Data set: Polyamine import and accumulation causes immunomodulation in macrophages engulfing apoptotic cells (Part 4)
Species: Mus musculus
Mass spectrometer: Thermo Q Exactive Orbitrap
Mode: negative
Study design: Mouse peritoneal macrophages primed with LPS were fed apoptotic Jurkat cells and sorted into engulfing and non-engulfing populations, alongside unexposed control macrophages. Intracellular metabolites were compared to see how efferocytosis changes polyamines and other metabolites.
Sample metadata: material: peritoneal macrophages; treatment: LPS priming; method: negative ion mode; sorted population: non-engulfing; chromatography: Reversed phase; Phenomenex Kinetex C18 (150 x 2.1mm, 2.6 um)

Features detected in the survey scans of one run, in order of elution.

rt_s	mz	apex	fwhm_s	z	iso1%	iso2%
250	130.094	9.2e3	4	-	-	-
250	166.025	9.0e3	7	-	-	-
250	173.956	3.1e4	28	-	-	-
250	112.022	1.1e4	6	-	-	-
250	270.859	1.0e4	6	-	-	-
250	209.067	9.7e3	2	-	-	-
250	104.034	8.9e3	8	-	-	-
250	161.011	8.4e3	5	-	-	-
250	124.998	7.9e3	7	-	-	-
250	109.022	1.0e4	7	-	-	-
250	266.861	9.2e3	3	-	-	-
251	135.969	1.4e4	9	-	-	-
251	147.019	9.1e3	5	-	-	-
251	190.061	8.8e3	3	-	-	-
251	117.033	8.5e3	2	-	-	-
252	131.044	1.2e4	6	-	-	-
252	145.024	7.1e3	7	-	-	-
252	264.951	9.6e3	6	-	-	-
252	151.014	9.1e3	3	-	-	-
253	106.016	7.3e3	2	-	-	-
253	93.021	6.5e3	4	-	-	-
254	131.035	2.8e4	4	-	-	-
254	159.084	9.6e3	6	-	-	-
254	80.000	1.1e4	3	-	-	-
254	70.011	8.9e3	2	-	-	-
254	139.002	7.9e3	3	-	-	-
255	154.927	1.3e4	16	-	-	-
255	92.926	1.2e4	8	-	-	-
255	155.106	7.5e3	3	-	-	-
255	104.034	6.9e3	2	-	-	-
257	131.045	1.1e4	5	-	-	-
257	198.931	8.0e3	3	-	-	-
257	151.014	7.4e3	6	-	-	-
258	214.939	8.0e3	10	-	-	-
258	78.984	7.4e3	19	-	-	-
258	218.949	7.4e4	12	-	-	-
258	194.988	3.0e4	8	-	-	-
258	124.002	1.6e4	3	-	-	-
258	248.960	1.6e4	14	-	-	-
258	262.976	1.6e4	8	-	-	-
258	143.020	9.8e3	21	-	-	-
258	154.995	9.1e3	8	-	-	-
258	129.004	8.8e3	15	-	-	-
258	186.938	8.4e3	3	-	-	-
258	118.968	8.1e3	8	-	-	-
258	127.005	8.0e3	6	-	-	-
258	86.006	7.4e3	3	-	-	-
258	166.992	6.3e4	15	-	-	-
258	164.956	5.2e4	15	-	-	-
258	232.965	2.9e4	11	-	-	-
258	138.018	2.4e4	36	-	-	-
258	178.972	2.2e4	20	-	-	-
258	181.008	2.1e4	17	-	-	-
258	258.942	1.4e4	11	-	-	-
258	286.937	1.4e4	7	-	-	-
258	234.980	1.3e4	6	-	-	-
258	185.045	1.0e4	40	-	-	-
258	244.970	1.0e4	4	-	-	-
258	139.002	8.4e3	3	-	-	-
258	174.985	8.0e3	6	-	-	-
258	157.010	7.3e3	10	-	-	-
259	169.050	2.2e4	43	-	-	-
259	223.019	1.0e4	8	-	-	-
259	126.995	8.9e3	11	-	-	-
259	116.932	3.1e4	5	-	-	-
259	112.980	2.0e4	21	-	-	-
259	209.003	1.6e4	9	-	-	-
259	131.045	1.2e4	3	-	-	-
259	208.920	8.7e3	7	-	-	-
259	97.011	8.5e3	22	-	-	-
259	142.948	7.4e3	5	-	-	-
259	144.073	6.7e3	9	-	-	-
260	204.970	2.6e4	9	-	-	-
260	228.931	2.2e4	11	-	-	-
260	220.965	1.9e4	8	-	-	-
260	158.955	8.0e3	6	-	-	-
260	180.972	2.7e4	17	-	-	-
260	116.971	2.4e4	16	-	-	-
260	128.958	1.3e4	20	-	-	-
260	256.926	1.2e4	14	-	-	-
260	80.000	1.0e4	10	-	-	-
260	104.034	9.2e3	28	-	-	-
260	125.059	9.0e3	10	-	-	-
261	109.984	1.1e4	21	-	-	-
261	200.944	8.5e3	5	-	-	-
261	152.082	8.4e3	10	-	-	-
261	246.981	8.0e3	9	-	-	-
261	158.943	7.7e3	3	-	-	-
261	136.961	7.6e3	4	-	-	-
261	505.987	7.6e3	6	-	-	-
261	123.044	6.9e3	4	-	-	-
261	111.026	1.2e4	26	-	-	-
261	200.910	7.7e3	13	-	-	-
261	112.022	8.1e3	23	-	-	-
261	186.077	8.0e3	3	-	-	-
262	100.998	3.6e4	2	-	-	-
262	131.045	1.4e4	2	-	-	-
262	201.039	1.1e4	27	-	-	-
262	145.024	8.1e3	6	-	-	-
262	204.903	8.0e3	4	-	-	-
